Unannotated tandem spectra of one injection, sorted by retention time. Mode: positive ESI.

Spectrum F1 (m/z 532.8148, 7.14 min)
282.279 : 42, 270.279 : 6, 264.268 : 100

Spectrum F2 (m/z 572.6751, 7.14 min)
554.495 : 43, 548.492 : 62, 530.497 : 43,
411.354 : 62, 383.317 : 80, 355.300 : 23,
334.236 : 22, 265.265 : 40, 264.276 : 100

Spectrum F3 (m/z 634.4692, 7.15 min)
634.475 : 75, 616.515 : 3, 598.497 : 2,
580.539 : 2, 577.521 : 2, 576.524 : 33,
575.523 : 3, 574.517 : 100, 396.297 : 2,
378.289 : 4, 318.267 : 2, 82.947 : 3

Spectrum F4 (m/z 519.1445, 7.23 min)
519.142 : 41, 503.110 : 35, 435.332 : 3,
415.038 : 29, 344.978 : 3, 341.020 : 16,
326.965 : 19, 299.062 : 20, 281.051 : 100,
266.997 : 3, 265.271 : 4, 265.023 : 4,
264.271 : 3, 221.084 : 8, 207.031 : 3,
149.043 : 6, 147.065 : 13, 73.048 : 4

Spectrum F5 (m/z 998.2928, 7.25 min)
998.294 : 100, 963.256 : 12, 574.520 : 1,
519.142 : 3, 503.109 : 8, 445.121 : 14,
429.090 : 16, 415.038 : 1, 371.102 : 21,
359.029 : 1, 355.070 : 20, 341.018 : 5,
299.060 : 1, 297.083 : 1, 281.051 : 6,
266.998 : 2, 223.063 : 1, 221.083 : 1

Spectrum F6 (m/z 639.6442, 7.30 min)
639.640 : 100, 579.334 : 21, 552.544 : 10,
534.526 : 26, 295.034 : 4, 264.265 : 11,
123.112 : 1, 88.112 : 57

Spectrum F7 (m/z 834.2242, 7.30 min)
834.222 : 100, 775.525 : 1, 519.140 : 2,
503.109 : 2, 447.099 : 2, 445.121 : 23,
429.089 : 16, 371.102 : 34, 359.030 : 2,
355.070 : 30, 341.018 : 10, 299.063 : 3,
297.083 : 4, 285.009 : 1, 281.051 : 8,
266.999 : 4, 223.063 : 4, 207.031 : 1

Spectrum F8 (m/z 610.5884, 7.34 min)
610.584 : 100, 355.069 : 1, 283.264 : 15,
59.061 : 7

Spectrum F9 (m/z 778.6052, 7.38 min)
778.606 : 100, 771.621 : 2, 762.595 : 11,
743.616 : 8, 735.414 : 2, 721.572 : 2,
720.552 : 35, 701.271 : 2, 581.551 : 2,
580.548 : 2, 579.535 : 61, 579.503 : 4,
510.352 : 3, 473.327 : 2, 198.087 : 2,
184.072 : 47, 124.999 : 4, 59.062 : 3

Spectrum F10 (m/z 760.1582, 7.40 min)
758.497 : 11, 758.128 : 4, 739.029 : 18,
717.475 : 9, 717.453 : 5, 716.465 : 3,
715.458 : 15, 699.048 : 2, 671.306 : 13,
628.269 : 17, 625.422 : 10, 603.901 : 17,
579.536 : 100, 492.348 : 41, 468.778 : 4,
445.204 : 9, 355.069 : 3, 184.071 : 10

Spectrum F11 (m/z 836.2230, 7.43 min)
836.221 : 100, 566.271 : 4, 492.347 : 4,
447.118 : 4, 446.121 : 3, 445.122 : 3,
431.090 : 5, 430.087 : 4, 429.088 : 4,
373.099 : 12, 372.103 : 6, 371.102 : 11,
357.069 : 9, 356.072 : 6, 355.072 : 10,
341.018 : 3, 281.051 : 4, 223.063 : 3

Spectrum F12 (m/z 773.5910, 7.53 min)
773.586 : 47, 763.609 : 22, 762.601 : 100,
737.439 : 5, 726.510 : 5, 725.513 : 20,
715.457 : 6, 629.542 : 3, 601.517 : 11,
579.536 : 3, 493.347 : 4, 492.346 : 14,
184.073 : 28, 146.981 : 3

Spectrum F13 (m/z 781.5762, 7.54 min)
781.576 : 100, 779.578 : 1, 752.041 : 1,
746.630 : 2, 743.459 : 2, 741.471 : 1,
655.286 : 1, 654.283 : 2, 646.946 : 3,
646.446 : 7, 580.547 : 1, 579.538 : 6,
493.346 : 4, 492.819 : 1, 492.346 : 26,
492.299 : 1, 492.273 : 1, 433.274 : 1

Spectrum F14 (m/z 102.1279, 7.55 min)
102.129 : 100, 74.097 : 3, 72.080 : 2,
60.083 : 35, 60.047 : 48, 59.898 : 1,
58.067 : 9, 57.071 : 2

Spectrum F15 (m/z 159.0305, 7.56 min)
159.032 : 6, 116.984 : 5, 98.975 : 100,
71.953 : 7, 56.979 : 4, 56.968 : 3,
54.988 : 12

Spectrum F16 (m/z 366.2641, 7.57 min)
279.099 : 4, 149.023 : 21, 121.026 : 5,
88.113 : 100

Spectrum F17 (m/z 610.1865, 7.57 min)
610.186 : 100, 577.124 : 3, 489.057 : 3,
415.037 : 4, 400.986 : 6, 371.101 : 3,
355.071 : 61, 326.967 : 2, 299.062 : 2,
285.009 : 3, 281.051 : 10, 267.000 : 10,
239.095 : 1, 221.084 : 12, 147.066 : 2,
73.048 : 1

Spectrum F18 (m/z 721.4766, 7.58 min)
580.539 : 100, 579.537 : 8, 451.221 : 5,
59.062 : 10

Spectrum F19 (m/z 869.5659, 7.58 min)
869.562 : 100, 784.585 : 70, 725.510 : 14,
601.516 : 11, 579.533 : 6, 146.981 : 1

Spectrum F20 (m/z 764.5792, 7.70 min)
663.455 : 3, 579.535 : 91, 186.077 : 11,
185.076 : 27, 184.072 : 100, 102.128 : 13

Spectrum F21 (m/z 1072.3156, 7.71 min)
1072.310 : 100, 1037.274 : 11, 1021.237 : 1,
519.138 : 2, 503.109 : 5, 445.119 : 11,
429.088 : 11, 415.036 : 1, 371.103 : 19,
359.028 : 1, 355.071 : 19, 341.017 : 3,
299.059 : 1, 297.084 : 1, 295.103 : 1,
281.051 : 3, 223.063 : 1, 221.083 : 1

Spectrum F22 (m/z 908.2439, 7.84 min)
908.240 : 100, 521.117 : 1, 519.140 : 2,
503.106 : 2, 447.101 : 1, 445.120 : 17,
429.088 : 11, 415.033 : 1, 371.101 : 26,
359.027 : 1, 355.070 : 23, 341.018 : 6,
299.060 : 2, 297.082 : 3, 285.007 : 1,
281.050 : 6, 266.998 : 3, 223.062 : 2

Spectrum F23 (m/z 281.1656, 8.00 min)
281.164 : 12, 265.020 : 3, 221.085 : 3,
207.090 : 14, 206.089 : 6, 151.027 : 100,
150.026 : 86, 149.022 : 61, 123.033 : 4,
122.031 : 5, 121.028 : 5

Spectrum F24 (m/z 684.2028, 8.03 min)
684.205 : 100, 489.057 : 1, 475.002 : 1,
445.121 : 1, 429.090 : 42, 400.985 : 3,
359.030 : 5, 355.071 : 18, 341.019 : 25,
324.987 : 1, 295.103 : 2, 281.051 : 4,
266.999 : 3, 225.042 : 1, 221.084 : 7,
207.032 : 3, 147.065 : 2, 73.048 : 1

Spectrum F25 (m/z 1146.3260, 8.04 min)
1146.333 : 100, 1111.293 : 12, 1095.265 : 1,
889.234 : 1, 873.208 : 1, 651.146 : 1,
577.127 : 1, 519.139 : 2, 503.107 : 5,
445.120 : 11, 429.089 : 12, 371.101 : 15,
355.071 : 17, 341.018 : 4, 299.061 : 1,
297.081 : 1, 281.051 : 3, 266.998 : 1

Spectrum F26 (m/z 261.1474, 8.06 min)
201.061 : 19, 201.026 : 23, 200.971 : 7,
200.928 : 5, 200.062 : 9, 178.053 : 5,
177.036 : 7, 160.035 : 20, 160.000 : 7,
159.031 : 27, 158.995 : 11, 158.010 : 13,
141.039 : 7, 141.004 : 24, 140.963 : 6,
140.000 : 46, 99.978 : 31, 98.975 : 100

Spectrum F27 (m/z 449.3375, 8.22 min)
433.086 : 21, 432.324 : 5, 431.094 : 21,
389.906 : 7, 389.153 : 14, 389.033 : 11,
389.007 : 9, 363.023 : 10, 346.952 : 10,
345.017 : 19, 344.021 : 20, 343.016 : 10,
336.176 : 6, 328.987 : 20, 328.906 : 6,
250.877 : 5, 225.064 : 6, 59.062 : 100

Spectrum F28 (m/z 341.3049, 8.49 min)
341.304 : 100, 301.140 : 47, 299.256 : 2,
281.246 : 6, 281.051 : 12, 280.976 : 3,
265.061 : 3, 258.994 : 2, 247.051 : 5,
229.041 : 10, 228.092 : 3, 215.026 : 3,
167.083 : 4, 166.075 : 2, 165.067 : 7,
152.060 : 12, 102.128 : 2, 91.055 : 3

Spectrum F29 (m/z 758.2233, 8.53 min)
758.226 : 100, 741.198 : 1, 503.110 : 21,
475.005 : 1, 429.090 : 15, 415.038 : 9,
359.029 : 2, 355.071 : 9, 341.019 : 11,
326.966 : 2, 299.062 : 5, 295.104 : 2,
281.052 : 25, 266.999 : 1, 221.084 : 6,
207.032 : 2, 149.044 : 1, 147.065 : 3

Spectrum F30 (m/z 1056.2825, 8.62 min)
1056.280 : 100, 519.138 : 2, 503.108 : 2,
445.120 : 12, 429.088 : 9, 415.036 : 1,
371.101 : 19, 359.029 : 1, 355.070 : 15,
341.018 : 4, 299.062 : 1, 297.082 : 1,
281.051 : 3, 266.999 : 1, 223.063 : 1

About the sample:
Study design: Pregnant sheep were exposed to three doses of bisphenol A (BPA) during gestation, and plasma lipid profiles were compared with untreated controls. The aim is to test whether gestational BPA exposure alters circulating free fatty acids and causes dyslipidemia.
Sample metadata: run type: standard; material: lipid standards
Title: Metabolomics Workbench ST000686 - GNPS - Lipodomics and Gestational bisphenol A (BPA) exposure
